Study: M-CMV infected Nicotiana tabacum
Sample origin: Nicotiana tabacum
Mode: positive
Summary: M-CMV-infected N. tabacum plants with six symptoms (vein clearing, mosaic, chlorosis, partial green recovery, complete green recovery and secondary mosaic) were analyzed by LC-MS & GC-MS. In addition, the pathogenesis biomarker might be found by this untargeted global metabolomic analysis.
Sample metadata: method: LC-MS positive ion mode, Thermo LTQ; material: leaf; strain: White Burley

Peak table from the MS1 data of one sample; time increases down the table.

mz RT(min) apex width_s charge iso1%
517.3 0.58 2.0e4 5 - -
411.1 0.58 1.9e4 8 - -
568.4 0.58 1.8e4 2 - -
320.3 0.58 1.6e4 3 - -
190.1 0.58 1.6e4 5 - -
483.8 0.58 1.6e4 5 - -
900.9 0.58 1.5e4 5 - -
948.5 0.58 1.5e4 5 - -
549.8 0.58 1.4e4 1 - -
711.3 0.58 1.4e4 3 - -
624.0 0.58 1.4e4 5 - -
623.4 0.58 1.2e4 2 - -
519.7 0.58 1.2e4 3 - -
830.6 0.58 1.2e4 5 - -
158.3 0.58 1.2e4 4 - -
937.7 0.58 1.1e4 5 - -
611.9 0.58 1.1e4 4 - -
752.2 0.58 1.0e4 5 - -
753.1 0.58 1.0e4 3 - -
637.3 0.58 9.8e3 4 - -
364.4 0.58 5.9e4 5 - -
192.9 0.58 5.7e4 5 - -
362.6 0.58 4.2e4 3 - -
363.5 0.58 4.1e4 3 - -
347.4 0.58 3.5e4 6 - -
589.9 0.58 3.4e4 3 - -
755.2 0.58 3.2e4 3 - -
416.3 0.58 3.2e4 5 - -
443.0 0.58 3.0e4 8 - -
419.4 0.58 2.5e4 6 - -
392.6 0.58 2.4e4 3 - -
635.3 0.58 2.4e4 2 - -
913.7 0.58 2.3e4 2 - -
540.4 0.58 2.2e4 3 - -
560.0 0.58 2.2e4 3 - -
415.1 0.58 2.1e4 3 - -
662.9 0.58 2.1e4 3 - -
428.0 0.58 2.0e4 2 - -
476.8 0.58 2.0e4 3 - -
427.1 0.58 2.0e4 7 - -
708.0 0.58 2.0e4 4 - -
818.2 0.58 1.9e4 5 - -
804.8 0.58 1.9e4 2 - -
481.1 0.58 1.9e4 6 - -
613.2 0.58 1.9e4 4 - -
895.0 0.58 1.9e4 4 - -
564.0 0.58 1.9e4 4 - -
491.8 0.58 1.8e4 6 - -
719.9 0.58 1.7e4 7 1 73
943.5 0.58 1.7e4 2 - -
919.6 0.58 1.6e4 4 - -
650.8 0.58 1.6e4 3 - -
838.4 0.58 1.6e4 4 - -
609.3 0.58 1.6e4 6 - -
790.9 0.58 1.4e4 6 - -
306.8 0.58 1.4e4 3 - -
418.0 0.58 1.3e4 4 - -
966.2 0.58 1.3e4 2 - -
240.0 0.58 1.1e4 3 - -
773.2 0.58 1.1e4 4 - -
522.6 0.58 9.8e3 4 - -
476.0 0.59 3.2e4 6 - -
431.1 0.59 2.3e4 5 - -
371.3 0.59 2.2e4 2 - -
576.1 0.59 1.9e4 7 - -
832.7 0.59 1.8e4 4 - -
203.0 0.59 1.7e4 3 - -
513.0 0.59 1.7e4 5 - -
646.3 0.59 1.6e4 5 - -
723.9 0.59 1.5e4 7 - -
774.9 0.59 1.3e4 7 - -
632.2 0.59 1.2e4 4 - -
962.6 0.59 1.1e4 5 - -
960.5 0.59 1.1e4 4 - -
426.2 0.59 1.1e4 8 - -
759.8 0.59 1.0e4 5 - -
689.2 0.60 3.1e4 3 - -
430.2 0.60 1.9e4 5 - -
541.0 0.60 1.7e4 4 - -
661.0 0.60 1.6e4 3 - -
302.9 0.60 1.6e4 7 - -
516.1 0.60 1.5e4 6 - -
857.5 0.60 1.4e4 5 - -
789.1 0.60 1.4e4 3 - -
746.0 0.60 1.4e4 6 - -
498.0 0.60 1.4e4 5 - -
388.8 0.60 1.0e4 3 - -
317.2 0.61 4.2e4 4 1 28
990.7 0.61 2.3e4 3 - -
432.6 0.61 2.1e4 6 - -
745.3 0.61 2.0e4 3 1 70
514.9 0.61 2.0e4 2 - -
840.6 0.61 2.0e4 4 - -
734.2 0.61 1.9e4 5 - -
781.5 0.61 1.9e4 3 - -
517.8 0.61 1.9e4 4 - -
696.9 0.61 1.8e4 5 - -
773.7 0.61 1.5e4 7 - -
753.9 0.61 1.4e4 2 - -
803.6 0.61 1.2e4 3 - -
253.0 0.61 4.5e4 2 - -
300.8 0.61 3.7e4 3 - -
298.8 0.61 3.4e4 2 - -
205.0 0.61 3.4e4 3 - -
238.9 0.61 2.1e4 7 - -
201.0 0.61 2.0e4 4 - -
238.0 0.61 1.7e4 3 - -
300.1 0.61 1.6e4 5 - -
732.8 0.61 1.4e4 3 - -
316.5 0.61 1.4e4 3 - -
899.2 0.61 1.3e4 5 - -
647.0 0.61 1.2e4 3 - -
877.0 0.61 1.2e4 4 - -
468.9 0.61 1.2e4 5 - -
558.8 0.61 1.2e4 2 - -
949.7 0.61 1.1e4 3 - -
836.1 0.61 1.0e4 5 - -
904.1 0.61 1.0e4 3 - -
323.0 0.62 4.9e4 1 - -
491.0 0.62 3.6e4 2 - -
518.8 0.62 2.7e4 3 - -
770.4 0.62 2.5e4 3 - -
506.9 0.62 2.4e4 3 - -
672.8 0.62 2.3e4 3 - -
742.2 0.62 2.2e4 2 1 69
740.7 0.62 2.2e4 3 - -
590.7 0.62 2.1e4 4 - -
520.9 0.62 2.0e4 3 - -
788.7 0.62 1.9e4 4 - -
422.9 0.62 1.9e4 3 - -
472.8 0.62 1.9e4 3 - -
855.0 0.62 1.7e4 2 - -
916.7 0.62 1.6e4 4 - -
636.7 0.62 1.2e4 3 - -
848.4 0.62 1.1e4 3 - -
452.2 0.62 1.1e4 3 - -
380.9 0.63 6.0e4 1 - -
796.6 0.63 5.9e4 1 - -
548.7 0.63 5.8e4 2 - -
716.6 0.63 5.4e4 3 - -
880.2 0.63 4.8e4 3 - -
297.0 0.63 4.2e4 2 - -
718.6 0.63 4.0e4 2 - -
634.8 0.63 3.5e4 2 - -
550.7 0.63 3.5e4 2 - -
800.1 0.63 3.2e4 2 - -
802.7 0.63 3.0e4 2 - -
714.6 0.63 2.7e4 3 1 54
884.6 0.63 2.6e4 2 - -
466.9 0.63 2.4e4 2 - -
630.0 0.63 2.4e4 4 - -
778.1 0.63 2.4e4 3 - -
383.1 0.63 2.2e4 4 - -
968.4 0.63 2.0e4 4 1 55
970.5 0.63 1.9e4 1 - -
798.0 0.63 1.9e4 3 - -
758.6 0.63 1.9e4 5 - -
886.7 0.63 1.6e4 2 - -
954.5 0.63 1.5e4 3 - -
215.0 0.63 1.4e4 8 - -
924.6 0.63 1.4e4 3 - -
552.6 0.63 1.2e4 4 - -
376.2 0.63 5.5e4 3 - -
526.7 0.63 5.4e4 2 - -
794.6 0.63 5.1e4 1 1 51
878.6 0.63 5.0e4 1 - -
275.0 0.63 4.7e4 2 - -
359.0 0.63 4.2e4 2 - -
880.6 0.63 4.0e4 2 - -
190.9 0.63 3.9e4 2 - -
702.6 0.63 3.6e4 4 1 28
786.5 0.63 3.3e4 2 1 54
964.4 0.63 3.0e4 2 - -
295.0 0.63 3.0e4 3 - -
626.0 0.63 2.7e4 4 - -
630.6 0.63 2.7e4 2 - -
868.6 0.63 2.4e4 3 1 74
670.7 0.63 2.4e4 2 - -
798.6 0.63 2.3e4 2 - -
783.7 0.63 2.0e4 2 - -
669.4 0.63 2.0e4 1 - -
921.6 0.63 1.9e4 3 - -
862.6 0.63 1.9e4 2 - -
791.7 0.63 1.8e4 3 - -
872.4 0.63 1.8e4 2 - -
620.9 0.63 1.7e4 2 - -
837.9 0.63 1.7e4 3 1 71
875.7 0.63 1.6e4 2 - -
678.6 0.63 1.6e4 2 - -
528.3 0.63 1.5e4 3 - -
754.7 0.63 1.4e4 2 - -
768.4 0.63 1.4e4 3 - -
594.8 0.63 1.4e4 2 - -
841.6 0.63 1.4e4 2 - -
444.9 0.63 1.3e4 2 - -
948.9 0.63 1.3e4 3 - -
846.5 0.63 1.2e4 3 - -
755.6 0.63 1.2e4 3 - -
540.7 0.63 1.1e4 3 - -
825.4 0.63 1.1e4 3 - -
959.2 0.63 1.1e4 7 - -
739.8 0.63 1.0e4 2 - -
752.5 0.63 1.0e4 2 - -
189.3 0.64 5.6e4 1 - -
618.8 0.64 5.6e4 2 1 29
354.8 0.64 4.4e4 1 - -
616.7 0.64 4.3e4 1 1 37
608.7 0.64 4.0e4 2 - -
536.9 0.64 3.8e4 2 - -
606.8 0.64 3.7e4 2 - -
596.5 0.64 3.3e4 1 - -
452.9 0.64 3.3e4 5 - -
694.8 0.64 3.2e4 5 1 64
600.9 0.64 3.2e4 2 - -
690.6 0.64 3.1e4 2 - -
514.8 0.64 3.0e4 2 - -
285.0 0.64 2.9e4 3 - -
680.6 0.64 2.9e4 2 - -
211.0 0.64 2.7e4 2 - -
368.9 0.64 2.7e4 2 - -
686.7 0.64 2.6e4 3 - -
774.5 0.64 2.4e4 2 - -
706.7 0.64 2.4e4 2 - -
612.8 0.64 2.3e4 3 - -
991.7 0.64 2.3e4 2 - -
943.7 0.64 2.2e4 2 - -
602.6 0.64 2.1e4 3 - -
592.7 0.64 2.0e4 1 - -
980.5 0.64 1.8e4 3 - -
748.7 0.64 1.8e4 2 1 71
521.9 0.64 1.7e4 6 - -
834.6 0.64 1.7e4 2 - -
818.6 0.64 1.7e4 2 - -
615.9 0.64 1.6e4 2 - -
652.0 0.64 1.6e4 2 - -
998.4 0.64 1.5e4 2 - -
577.9 0.64 1.5e4 7 1 47
896.3 0.64 1.5e4 2 1 43
856.4 0.64 1.4e4 3 - -
652.8 0.64 1.4e4 4 - -
852.7 0.64 1.4e4 2 - -
693.9 0.64 1.3e4 5 - -
764.3 0.64 1.3e4 6 - -
676.7 0.64 1.3e4 3 - -
585.0 0.64 1.3e4 9 - -
570.8 0.64 1.3e4 2 - -
983.3 0.64 1.2e4 2 - -
657.7 0.64 1.2e4 2 - -
737.7 0.64 1.2e4 1 - -
827.9 0.64 1.2e4 3 1 82
345.0 0.64 1.2e4 1 - -
926.4 0.64 1.2e4 2 - -
977.7 0.64 1.2e4 5 - -
343.1 0.64 1.2e4 3 - -
793.0 0.64 1.1e4 5 - -
816.4 0.64 1.0e4 1 - -
263.2 0.65 5.4e4 1 - -
223.1 0.65 4.4e4 1 - -
380.2 0.65 4.4e4 1 - -
156.2 0.65 3.8e4 1 - -
144.0 0.65 3.3e4 1 - -
194.2 0.65 2.8e4 2 - -
286.1 0.65 1.8e4 4 - -
727.9 0.65 1.6e4 4 - -
642.0 0.65 1.6e4 1 - -
508.9 0.65 1.5e4 3 - -
584.0 0.65 1.5e4 2 - -
759.4 0.65 1.4e4 2 1 75
635.9 0.65 1.2e4 2 - -
733.6 0.65 1.2e4 2 - -
911.6 0.65 1.1e4 1 - -
264.8 0.65 5.1e4 1 1 27
304.3 0.65 4.2e4 2 1 27
184.1 0.66 3.9e4 5 - -
130.1 0.67 4.7e4 2 - -
321.0 0.67 4.2e4 2 1 18
277.2 0.67 1.9e4 2 - -
250.2 0.67 1.7e4 2 - -
290.3 0.67 1.6e4 3 - -
291.0 0.68 6.0e4 1 - -
356.3 0.68 5.0e4 2 - -
338.3 0.68 4.9e4 2 - -
299.9 0.68 4.8e4 2 1 13
335.0 0.68 2.9e4 2 1 36
355.5 0.68 1.8e4 2 - -
490.2 0.68 1.6e4 2 - -
314.2 0.68 1.6e4 3 - -
152.1 0.68 5.1e4 2 - -
151.1 0.68 4.8e4 8 - -
201.2 0.68 4.3e4 4 - -
349.3 0.68 3.2e4 2 - -
343.0 0.68 2.0e4 2 1 32
328.0 0.68 1.6e4 3 - -
348.5 0.68 1.0e4 2 - -
97.0 0.69 5.2e4 3 - -
367.2 0.69 4.9e4 2 1 19
220.1 0.69 2.0e4 4 - -
141.1 0.69 1.7e4 2 - -
140.1 0.69 1.4e4 5 - -
252.2 0.69 1.2e4 4 - -
262.3 0.69 1.0e4 3 - -
159.1 0.70 2.9e4 4 - -
258.2 0.70 1.4e4 2 - -
221.1 0.70 1.1e4 4 - -
254.1 0.70 1.0e4 2 - -
228.1 0.71 5.0e4 3 1 16
342.1 0.71 4.3e4 2 - -
153.1 0.71 4.0e4 4 - -
289.1 0.71 2.5e4 2 - -
241.3 0.71 1.4e4 2 - -
214.1 0.71 1.1e4 3 - -
414.2 0.71 1.0e4 3 1 37
246.3 0.71 3.3e4 2 - -
256.1 0.71 2.3e4 3 1 27
361.2 0.71 1.2e4 4 - -
247.2 0.71 1.0e4 4 - -
129.1 0.72 5.3e4 2 - -
100.1 0.72 3.8e4 2 - -
222.1 0.72 3.3e4 2 - -
269.2 0.72 3.2e4 2 - -
165.1 0.72 2.5e4 5 - -
249.2 0.72 1.7e4 4 - -
261.1 0.72 1.3e4 4 - -
203.1 0.72 3.4e4 5 - -
390.2 0.72 1.1e4 4 - -
101.0 0.73 2.7e4 30 - -
295.3 0.73 1.5e4 3 - -
560.3 0.73 1.1e4 2 - -
373.4 0.74 5.4e4 2 - -
372.4 0.74 1.5e4 2 - -
296.2 0.74 1.5e4 2 - -
234.1 0.74 4.6e4 2 1 26
394.1 0.74 1.6e4 3 - -
110.1 0.74 1.2e4 4 - -
532.2 0.75 3.8e4 2 1 23
111.0 0.75 1.9e4 5 - -
337.2 0.75 1.4e4 2 - -
370.1 0.76 5.6e4 2 1 22
307.8 0.76 3.9e4 2 - -
850.1 0.76 2.9e4 2 1 40
251.2 0.76 1.6e4 4 - -
125.0 0.76 1.5e4 5 - -
276.2 0.76 1.4e4 3 - -
416.4 0.76 1.4e4 3 - -
433.4 0.76 3.9e4 4 - -
161.1 0.76 3.2e4 5 - -
255.1 0.76 2.7e4 3 - -
849.8 0.76 2.1e4 3 1 56
385.0 0.76 1.6e4 3 1 24
371.1 0.76 1.6e4 3 - -
369.4 0.76 1.4e4 2 - -
244.2 0.78 2.1e4 2 - -
372.2 0.78 1.4e4 2 - -
307.5 0.78 1.1e4 3 - -
224.2 0.78 1.8e4 4 - -
104.1 0.80 4.8e4 2 - -
274.2 0.80 5.5e4 3 1 21
184.1 0.80 3.2e4 3 - -
215.2 0.80 1.0e4 5 - -
533.4 0.81 1.7e4 2 1 30
240.1 0.81 1.3e4 2 - -
448.4 0.81 1.0e4 2 1 24
365.3 0.82 2.0e4 3 1 24
325.2 0.82 3.9e4 4 - -
269.2 0.82 2.2e4 2 - -
343.1 0.82 2.1e4 2 - -
396.0 0.82 1.8e4 3 - -
684.2 0.82 1.3e4 2 - -
342.3 0.82 1.0e4 2 - -
277.3 0.83 5.9e4 5 - -
325.0 0.83 4.6e4 3 1 14
738.0 0.83 3.4e4 2 1 47
522.1 0.83 3.1e4 2 1 24
676.9 0.83 2.5e4 2 1 23
701.2 0.83 2.5e4 2 - -
445.3 0.83 1.1e4 2 - -
246.3 0.84 3.7e4 2 - -
123.1 0.84 2.9e4 5 - -
218.2 0.84 1.5e4 3 - -
380.2 0.84 9.8e3 5 - -
264.3 0.84 4.0e4 2 - -
475.0 0.84 1.1e4 2 - -
244.2 0.85 2.7e4 2 - -
380.0 0.85 1.8e4 3 - -
271.3 0.85 1.3e4 10 - -
265.3 0.85 1.3e4 2 - -
241.3 0.85 1.1e4 3 - -
306.2 0.85 1.0e4 2 - -
283.1 0.85 1.0e4 2 - -
138.1 0.86 2.2e4 3 - -
190.2 0.86 2.0e4 3 - -
247.2 0.86 2.0e4 2 - -
182.1 0.87 4.8e4 3 - -
177.1 0.87 1.5e4 3 - -
247.9 0.87 5.7e4 3 - -
206.2 0.87 4.6e4 3 - -
267.2 0.87 4.2e4 2 1 22
293.2 0.87 1.8e4 3 1 33
391.1 0.87 1.5e4 23 - -
240.1 0.87 1.4e4 4 - -
